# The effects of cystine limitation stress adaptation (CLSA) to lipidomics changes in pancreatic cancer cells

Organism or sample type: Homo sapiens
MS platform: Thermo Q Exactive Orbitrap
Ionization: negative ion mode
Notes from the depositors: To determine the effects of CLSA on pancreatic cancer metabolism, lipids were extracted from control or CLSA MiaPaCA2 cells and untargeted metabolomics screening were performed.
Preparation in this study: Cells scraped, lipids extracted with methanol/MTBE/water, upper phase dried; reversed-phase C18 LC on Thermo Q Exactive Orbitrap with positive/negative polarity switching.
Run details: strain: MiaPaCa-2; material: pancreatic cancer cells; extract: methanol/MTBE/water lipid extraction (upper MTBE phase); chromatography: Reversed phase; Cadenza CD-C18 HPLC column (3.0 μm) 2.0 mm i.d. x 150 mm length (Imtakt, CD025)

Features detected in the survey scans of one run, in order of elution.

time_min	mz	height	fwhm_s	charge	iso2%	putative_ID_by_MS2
0.76	231.9321	3.0e6	9	-	-
0.76	190.9292	2.3e6	11	-	-
0.76	146.9396	6.4e5	11	-	-
0.82	235.9265	1.1e6	11	-	-
1.12	158.9764	7.2e5	20	-	-
1.12	144.9245	6.7e5	13	-	-
1.62	158.9763	8.2e5	10	-	-
1.65	144.9244	6.3e5	10	-	-
1.84	248.9606	3.8e7	12	-	-
1.84	316.9482	3.0e7	12	-	-
1.84	180.9738	1.7e7	12	1	-
1.84	384.9358	1.7e7	12	-	-
1.84	452.9232	1.2e7	12	-	-
1.84	306.9194	9.4e6	12	-	-
1.84	238.9320	7.3e6	12	-	-
1.84	374.9070	6.5e6	12	-	-
1.84	442.8945	5.2e6	9	-	-
1.84	510.8816	4.0e6	9	-	-
1.84	333.9383	3.6e6	12	-	-
1.84	308.9163	3.1e6	12	-	-
1.84	401.9260	2.8e6	9	-	-
1.84	265.9506	2.8e6	16	-	-
1.84	240.9291	2.3e6	12	-	-
1.84	197.9638	2.1e6	15	-	-
1.84	170.9450	1.8e6	12	-	-
1.84	296.8905	1.7e6	9	-	-
1.84	364.8781	1.4e6	9	-	-
1.84	391.8973	1.3e6	12	-	-
1.84	358.0831	1.3e6	12	-	-
1.84	298.8875	1.0e6	9	-	-
1.84	459.8848	9.4e5	9	-	-
1.84	432.8659	8.9e5	9	-	-
1.84	366.8753	8.3e5	9	-	-
1.90	342.0882	2.0e6	12	-	-
1.90	248.0402	8.5e5	12	-	-
1.90	232.0594	8.1e5	16	-	-
1.90	264.9344	5.9e5	9	-	-
1.95	146.9669	2.5e6	22	-	-
1.95	144.0464	1.3e6	16	-	-
1.95	164.0727	9.7e5	13	-	-	Phenylalanine, C9H11NO2 [M-H]-
1.95	226.9665	8.6e5	16	-	-
1.95	175.0984	7.5e5	13	-	-
2.01	158.9794	2.6e6	29	-	-
2.01	241.1450	1.9e6	20	1	-	C13H21O4-
2.01	187.0983	1.6e6	20	1	-
2.01	185.0826	1.5e6	16	1	-
2.01	189.1140	1.3e6	13	-	-
2.01	211.0982	9.8e5	13	-	-
2.01	157.0879	8.1e5	13	-	-
2.01	251.0962	6.7e5	16	-	-
2.01	249.0229	6.0e5	13	-	-
2.06	145.0880	6.7e6	16	1	-
2.06	159.1035	4.0e6	13	1	-
2.06	171.1035	1.1e6	20	-	-
2.06	289.1659	9.7e5	16	-	-
2.06	201.1140	7.5e5	23	-	-
2.06	221.0824	5.7e5	16	-	-
2.12	173.1191	4.4e6	20	1	-
2.12	277.1578	8.3e5	10	-	-
2.12	269.1396	8.2e5	16	-	-	C14H21O5-
2.12	447.1665	7.6e5	16	-	-
2.12	431.1716	7.1e5	13	-	-
2.12	388.2345	6.0e5	13	-	-
2.17	420.2511	4.5e6	13	1	-
2.17	187.1347	2.8e6	20	1	-	C10H19O3-
2.17	253.1448	2.6e6	16	1	-	C14H21O4-
2.17	287.1867	1.7e6	16	1	-
2.17	295.1554	9.1e5	20	-	-
2.17	437.2414	8.9e5	16	1	-
2.17	227.1294	7.6e5	20	1	-
2.17	228.1609	6.0e5	13	-	-
2.23	267.1603	9.0e5	16	1	-	C15H23O4-
2.23	309.1711	8.5e5	13	-	-	C17H25O5-
2.23	375.0531	6.6e5	13	-	-
2.28	239.1293	1.6e6	16	1	-	C13H19O4-
2.28	276.1607	8.1e5	13	1	-	C16H22NO3-
2.34	431.1846	4.9e6	16	1	-
2.34	448.1746	9.7e5	16	-	-
2.34	421.1560	8.5e5	12	-	-
2.34	527.2711	6.8e5	12	-	-	C23H43O13-
2.39	390.2404	7.5e5	15	-	-
2.43	273.1708	4.6e6	16	1	-
2.43	145.0880	2.8e6	16	1	-
2.43	194.0829	1.5e6	15	-	-
2.43	253.1812	1.1e6	12	1	-	C15H25O3-
2.43	158.9763	7.7e5	12	-	-
2.48	388.1561	1.2e6	14	1	-	C24H22NO4-
2.56	394.2969	1.1e7	15	1	3
2.60	265.1480	6.2e5	17	1	-
2.68	215.1657	8.5e5	17	1	-
2.76	358.9769	9.2e5	15	1	104
2.80	158.9763	1.6e6	12	-	-
2.80	144.9244	9.2e5	12	-	-
2.88	271.2280	8.4e5	26	1	-
2.93	269.2123	7.1e5	32	1	-
3.10	248.9735	1.5e6	64	-	-
3.24	250.1451	7.2e5	16	1	-
3.29	524.2785	3.1e6	18	1	5	LPE 22:6, C27H44NO7P [M-H]-
3.34	422.3283	5.0e6	18	1	-
3.34	588.3321	6.7e5	20	1	-
3.40	235.9265	6.3e5	10	-	-
3.50	500.2787	6.4e6	22	1	5
3.50	421.2237	6.3e5	19	1	-
3.62	526.2943	1.9e6	25	1	5	LPE 22:5, C27H46NO7P [M-H]-
3.74	297.2439	6.1e5	27	1	-
3.74	299.2595	5.7e5	21	1	-
3.86	158.9764	1.9e6	21	-	-
3.86	144.9244	9.1e5	21	-	-
3.91	264.1606	3.5e6	32	1	-
4.10	344.0938	7.6e5	11	-	-
4.34	540.3309	9.9e5	16	1	-
4.38	158.9764	1.7e6	24	-	-
4.38	144.9244	1.0e6	22	-	-
4.47	681.3007	6.8e6	22	1	11
4.47	174.9569	1.2e6	543	-	-
4.56	528.3097	9.0e5	20	1	-	LPE 22:4, C27H48NO7P [M-H]-
4.56	447.2759	7.8e5	22	1	-
4.56	231.9321	7.3e5	24	-	-
4.74	540.3308	6.1e6	16	1	6
4.82	478.2945	1.7e6	17	-	-	LPE 18:1, C23H46NO7P [M-H]-
4.82	373.2602	1.3e6	18	1	-
4.82	478.3307	6.9e5	23	1	-
4.91	409.3442	9.6e5	16	1	-
4.95	423.2759	2.7e6	17	1	5
4.95	566.3480	2.4e6	18	1	5	LPC 18:1, C26H52NO7P [M+HCOO]-
5.00	452.2791	1.3e6	20	1	-	LPE 16:0, C21H44NO7P [M-H]-
5.19	449.2916	9.7e5	17	1	-
5.31	399.2760	1.4e6	17	1	-
5.40	158.9764	2.4e6	16	-	-
5.44	144.9244	9.0e5	16	-	-
5.44	524.3361	8.8e5	19	1	-	C25H51NO8P-
5.79	526.3517	2.4e6	15	1	5	C25H53NO8P-
5.89	436.2841	1.7e6	19	1	-	C21H43NO6P-
5.98	231.9321	8.7e6	11	-	-
5.98	190.9293	4.5e6	11	-	-
5.98	235.9265	3.4e6	11	-	-
5.98	154.9752	2.6e6	11	-	-
5.98	249.9784	1.4e6	11	-	-
5.98	146.9396	1.1e6	13	-	-
5.98	232.9317	9.6e5	13	-	-
5.98	192.9295	7.7e5	11	-	-
5.98	187.9426	7.2e5	11	-	-
5.98	207.9319	6.0e5	11	-	-
6.12	327.2335	2.9e6	16	1	2
6.21	438.2998	3.2e6	17	1	4
6.29	144.9244	1.1e6	14	-	-
6.48	372.1252	1.2e6	14	1	-
6.52	158.9764	3.5e6	14	1	3
6.52	327.1274	8.2e5	14	-	-
6.87	303.2334	1.8e6	16	1	3
7.06	144.9245	9.4e5	13	-	-
7.34	329.2492	6.6e5	17	1	-
7.44	375.2758	3.8e6	16	1	3
7.44	365.2471	8.3e5	16	1	38
7.57	158.9764	3.4e6	27	1	3
7.57	144.9244	8.6e5	24	-	-
7.72	401.2916	8.8e6	21	1	3
7.77	391.2628	1.0e6	21	-	-
7.77	418.2818	9.3e5	20	1	-
7.86	568.3638	1.5e6	17	1	8
8.03	231.9321	3.1e6	13	-	-
8.03	190.9293	1.7e6	10	-	-
8.03	375.2759	8.2e5	19	1	-
8.12	158.9764	3.1e6	19	-	-
8.32	480.3102	2.5e6	19	1	5
8.64	235.9266	1.0e6	9	-	-
8.80	231.9321	1.4e6	21	-	-
9.06	552.3672	7.6e5	20	1	-
9.14	144.9244	6.1e5	47	-	-
9.44	929.3642	8.4e5	22	1	24
9.88	464.3152	1.7e6	16	1	5	C23H47NO6P-
10.25	466.3307	1.3e6	17	1	-	C23H49NO6P-
10.37	144.9244	7.4e5	19	-	-
10.53	158.9763	3.0e6	35	1	-
10.53	400.1564	6.7e5	16	1	-
10.57	355.1586	1.9e6	11	-	-
10.62	255.2331	5.5e6	15	1	-
10.62	173.0462	3.0e6	18	1	-
10.62	301.2387	2.8e6	15	1	-	C17H33O4-
10.62	273.0980	1.6e6	18	1	-	C12H17O7-
10.62	245.1032	9.3e5	21	-	-	C11H17O6-
10.62	419.1928	9.2e5	21	1	-
10.62	231.0877	8.6e5	24	-	-
10.62	248.9607	8.6e5	21	-	-
10.62	511.4733	8.3e5	11	1	-	C32H63O4-
10.62	435.1879	8.3e5	23	-	-
10.62	273.1344	7.8e5	24	1	-
10.62	391.1618	6.8e5	18	-	-
10.62	463.2191	6.4e5	21	-	-
10.62	287.1138	6.1e5	26	-	-
10.62	375.1665	6.1e5	28	1	-
10.62	247.0825	5.8e5	58	1	-
10.67	231.9320	2.2e6	15	-	-
10.67	317.1245	1.4e6	28	1	-
10.67	981.1830	7.3e5	12	1	-
10.73	327.2544	9.4e5	18	1	-	C19H35O4-
10.78	281.2487	2.2e6	16	1	-
11.02	144.9244	7.8e5	12	-	-
11.43	403.3070	1.8e6	12	1	-
11.47	144.9244	6.2e5	23	-	-
11.79	231.9319	1.4e6	11	-	-
11.79	235.9264	8.4e5	11	-	-
11.83	420.2971	4.6e6	14	1	-
11.83	143.0722	9.0e5	17	-	-
11.88	403.3069	1.9e7	14	1	4
11.88	393.2782	3.9e6	14	1	32
11.88	145.0515	3.0e6	22	1	-
11.88	173.0462	2.6e6	17	1	-
11.88	158.9763	2.3e6	22	-	-
11.88	215.0928	1.1e6	22	-	-
11.88	259.1186	1.1e6	19	1	-
11.88	245.1032	9.9e5	14	-	-	C11H17O6-
11.88	231.0877	9.5e5	19	-	-
11.88	723.5990	8.1e5	11	1	-
11.88	273.1343	7.0e5	19	1	-
11.88	199.0982	5.9e5	72	-	-
12.46	465.3049	3.3e6	12	1	3
13.02	492.3462	5.5e6	13	1	6	C25H51NO6P-
13.18	409.3117	6.8e5	10	1	-
13.48	158.9763	1.6e6	28	-	-
13.48	309.2802	7.0e5	11	-	-
13.53	283.2643	1.1e7	11	1	-
13.53	329.2701	5.7e6	11	1	-
13.53	567.5372	3.0e6	11	-	-
13.53	173.0462	2.5e6	14	1	-
13.53	231.9319	1.7e6	11	-	-
13.53	273.0980	1.5e6	17	1	-
13.53	248.9606	1.2e6	17	-	-
13.53	383.1900	1.0e6	11	-	-
13.53	245.1032	9.8e5	11	-	-	C11H17O6-
13.53	231.0877	8.8e5	17	1	-
13.53	161.0464	7.0e5	11	-	-
13.53	316.9482	7.0e5	20	-	-
13.53	204.9736	6.8e5	11	-	-
14.02	780.5085	8.1e5	10	1	-
14.30	231.9320	1.2e6	12	-	-
14.30	562.3894	6.3e5	14	1	-
14.51	593.4071	1.4e6	12	1	9
14.66	231.9320	9.7e5	10	-	-
14.82	417.3016	1.3e6	10	1	-
14.95	836.5725	7.2e5	11	1	11
15.14	839.4995	7.2e5	11	1	-
15.18	820.5756	2.2e6	10	1	15
15.18	836.5728	6.1e5	10	-	-
15.46	922.5657	6.8e5	12	-	-
15.51	732.5218	6.9e5	11	-	-
15.51	520.3773	6.5e5	14	1	-	C27H55NO6P-
15.56	173.0462	1.6e6	18	1	-
15.60	158.9763	3.6e6	15	1	3
15.60	772.5187	7.0e5	15	1	-
15.76	798.5341	1.2e6	12	1	12
15.76	855.5093	7.9e5	15	1	-
15.95	898.5660	3.0e6	10	1	16	C50H80NO8P [M+HCOO]-
15.99	190.9291	7.7e5	17	-	-
16.02	848.5512	3.1e6	17	1	15
16.02	498.7842	9.9e5	9	-	-
16.02	348.8596	9.6e5	9	-	-
16.02	539.7869	6.0e5	9	-	-
16.08	231.9319	5.0e6	14	-	-
16.08	235.9264	2.4e6	14	-	-
16.08	249.9783	1.9e6	14	-	-
16.08	822.5334	1.1e6	22	1	-
16.08	352.8539	8.4e5	9	-	-
16.08	924.5808	7.3e5	14	1	-
16.19	794.5602	1.8e6	13	1	-
16.29	881.5245	9.1e5	30	1	16	C47H79O13P [M-H]-
16.34	810.5115	1.5e6	12	1	-	PE 42:10, C47H74NO8P [M-H]-
16.43	874.5665	3.5e6	18	1	17
16.43	734.4790	6.3e5	12	1	-	PE 36:6, C41H70NO8P [M-H]-
16.43	907.5395	6.2e5	15	-	-	C49H81O13P [M-H]-
16.49	760.4971	3.5e6	14	1	16
16.59	719.5381	1.9e7	11	1	9
16.59	722.5014	1.5e7	11	1	10
16.59	798.5338	4.4e6	11	1	12
16.59	900.5815	2.1e6	11	1	-	C50H82NO8P [M+HCOO]-
16.62	748.5189	2.1e7	11	1	11
16.62	231.9320	9.8e5	13	-	-
16.62	869.5248	7.6e5	11	1	-	C46H79O13P [M-H]-
16.67	824.5488	8.9e6	11	1	13	C44H78NO8P [M+HCOO]-
16.70	878.5906	1.3e6	10	1	-
16.72	774.5341	2.7e7	12	1	13
16.72	842.5228	6.5e5	23	-	-
16.75	745.5533	2.2e7	10	1	13
16.75	813.5415	6.3e5	11	1	-
16.75	685.5279	5.9e5	8	-	-
16.75	249.9782	5.7e5	19	-	-
16.83	786.5118	2.0e6	12	1	17
16.83	564.4047	9.2e5	10	-	-	LPE 24:0, C29H60NO7P [M-H]-
16.83	904.6055	8.7e5	10	1	-
16.92	850.5668	5.2e6	15	1	15
16.92	907.5393	1.7e6	13	1	16	PI 40:7, C49H81O13P [M-H]-
16.92	812.5264	7.4e5	10	-	-	PE 42:9, C47H76NO8P [M-H]-
16.97	876.5821	1.9e6	12	1	17
16.97	710.4800	1.3e6	12	1	-
16.97	862.5668	6.1e5	15	1	-
17.01	800.5494	2.1e7	12	1	13
17.01	881.5241	1.3e6	10	1	-
17.01	868.5380	6.3e5	12	1	-
17.04	736.4954	1.1e7	9	1	12	PE 36:5, C41H72NO8P [M-H]-
17.08	832.5173	2.0e6	15	1	15
17.08	716.5356	1.1e6	12	1	-
17.08	660.4628	9.6e5	12	1	-
17.12	686.4806	5.1e6	11	1	7
17.12	806.5022	2.0e6	11	-	-
17.17	678.3123	1.2e6	12	-	-
17.23	824.5489	9.3e6	12	1	-	C45H79NO10P-
17.32	762.5118	3.1e6	12	1	-
17.32	876.5820	1.8e6	15	1	19
17.37	826.5644	7.9e6	23	1	12
17.37	788.5259	6.9e5	14	-	-	PE 40:7, C45H76NO8P [M-H]-
17.42	712.4960	5.1e6	13	1	12	PE 34:3, C39H72NO8P [M-H]-
17.42	951.5293	1.0e6	11	1	-
17.46	883.5401	8.7e7	13	1	17	C47H81O13P [M-H]-
17.46	833.5228	2.4e7	12	1	14	PI 34:2, C43H79O13P [M-H]-
17.46	909.5555	3.8e6	14	1	21	PI 40:6, C49H83O13P [M-H]-
17.46	685.2619	3.2e6	10	1	-
17.46	231.9320	1.9e6	20	-	-
17.46	158.9764	1.7e6	10	-	-
17.51	857.5249	3.2e7	12	1	15
17.51	736.5179	7.2e6	11	-	-
17.51	838.5683	2.7e6	14	1	-
17.51	812.5500	2.4e6	9	1	-
17.51	1151.7105	1.8e6	12	1	33
17.54	807.5077	6.0e6	14	1	24	PI 32:1, C41H77O13P [M-H]-
17.54	864.5824	7.1e5	6	1	-
17.56	733.5537	1.1e7	11	1	10
17.56	762.5390	9.0e6	11	1	12
17.56	788.5510	8.0e6	11	1	13	C41H78NO8P [M+HCOO]-
17.61	782.5026	1.2e6	11	1	-	C42H74NO10P [M-H]-
17.65	758.5035	2.3e6	11	1	-
17.65	754.5088	1.7e6	10	1	-
17.65	708.5228	1.1e6	10	-	-
17.69	732.4856	4.1e6	12	1	10
17.69	745.5071	1.7e6	14	1	-	C40H74O10P-
17.69	719.4921	1.1e6	18	-	-	PG 32:1, C38H73O10P [M-H]-
17.69	780.5240	7.8e5	12	1	-
17.73	769.5081	1.0e6	9	1	-	C42H75O10P [M-H]-
17.73	902.5971	9.9e5	11	1	-
17.77	876.5821	1.8e7	13	1	18
17.77	739.5147	1.0e6	25	-	-
17.77	694.4847	7.6e5	9	-	-
17.80	859.5405	7.1e6	11	1	15
17.80	720.4972	9.9e5	11	1	-
17.84	850.5670	3.8e7	11	1	18	C47H81NO10P-
17.87	814.5657	4.3e6	15	1	15
17.87	145.0515	1.8e6	62	1	-
17.87	918.5531	6.6e5	17	1	-
17.92	750.5131	2.5e6	13	1	-	C42H74NO8P [M-H]-
17.92	738.5112	2.2e6	25	-	-
17.92	159.0671	1.2e6	57	-	-
17.92	808.5547	7.3e5	10	-	-
17.96	774.5346	2.8e6	14	1	26
17.96	758.5030	2.7e6	15	1	15	C40H73NO10P-
17.96	700.4964	2.0e6	15	1	-	PE 33:2, C38H72NO8P [M-H]-
17.96	784.5187	2.0e6	14	1	13	C42H75NO10P-
18.01	771.5235	6.5e5	12	1	24
18.07	554.4807	5.8e6	10	1	-	C33H64NO5-
18.07	792.5232	1.0e6	13	-	-
18.07	745.5061	8.2e5	15	-	-
18.12	836.5878	1.4e6	15	1	-
18.12	317.1245	7.1e5	43	-	-	C14H21O8-
18.18	788.5281	2.5e7	12	1	14	PE 40:7, C45H76NO8P [M-H]-
18.18	885.5557	5.6e6	15	1	16	C47H83O13P [M-H]-
18.18	747.5693	2.6e6	11	1	-
18.21	580.4960	5.3e6	9	1	-	C35H66NO5-
18.21	810.5700	3.7e6	11	1	17
18.21	840.5849	7.4e5	12	-	-
18.21	736.4956	6.6e5	9	-	-	PE 36:5, C41H72NO8P [M-H]-
18.25	897.5555	2.1e6	13	1	18
18.25	1109.7011	8.9e5	8	-	-
18.28	852.5826	4.6e7	13	1	15
18.28	762.5131	2.2e7	10	1	18
18.28	878.5977	1.1e7	9	1	16
18.28	746.5149	1.3e6	21	-	-
18.28	726.5116	8.4e5	16	-	-	PE 35:3, C40H74NO8P [M-H]-
18.31	869.5613	1.1e6	8	1	-
18.34	826.5647	7.1e7	8	1	15
18.34	847.5408	1.9e6	10	1	-
18.34	810.5342	6.1e5	11	-	-
18.37	802.5651	7.1e7	11	1	14	C42H80NO8P [M+HCOO]-
18.37	671.4677	1.1e6	17	1	-	PA 34:2, C37H69O8P [M-H]-
18.39	871.5401	2.3e6	9	1	-	C46H80O13P-
18.41	750.5348	7.3e7	9	1	11
18.41	645.4523	1.4e6	13	1	-	PA 32:1, C35H67O8P [M-H]-
18.44	776.5500	1.5e8	10	1	12
18.44	1068.6762	3.6e6	13	1	28
18.44	821.5230	9.5e5	7	1	-
18.47	720.5012	1.1e7	9	1	-
18.47	734.5154	1.7e6	9	-	-
18.47	844.5419	9.5e5	10	-	-
18.49	748.5366	2.8e6	6	1	-
18.49	738.5119	1.5e6	7	1	-
18.49	834.5688	1.4e6	7	-	-
18.49	789.5331	1.2e6	10	-	-
18.49	173.0462	8.0e5	10	-	-
18.55	747.5691	1.9e8	11	1	12
18.55	687.5432	3.4e6	10	1	-
18.59	815.5575	1.2e6	10	-	-
18.59	860.6159	1.1e6	9	-	-
18.60	906.6216	2.8e7	9	1	19
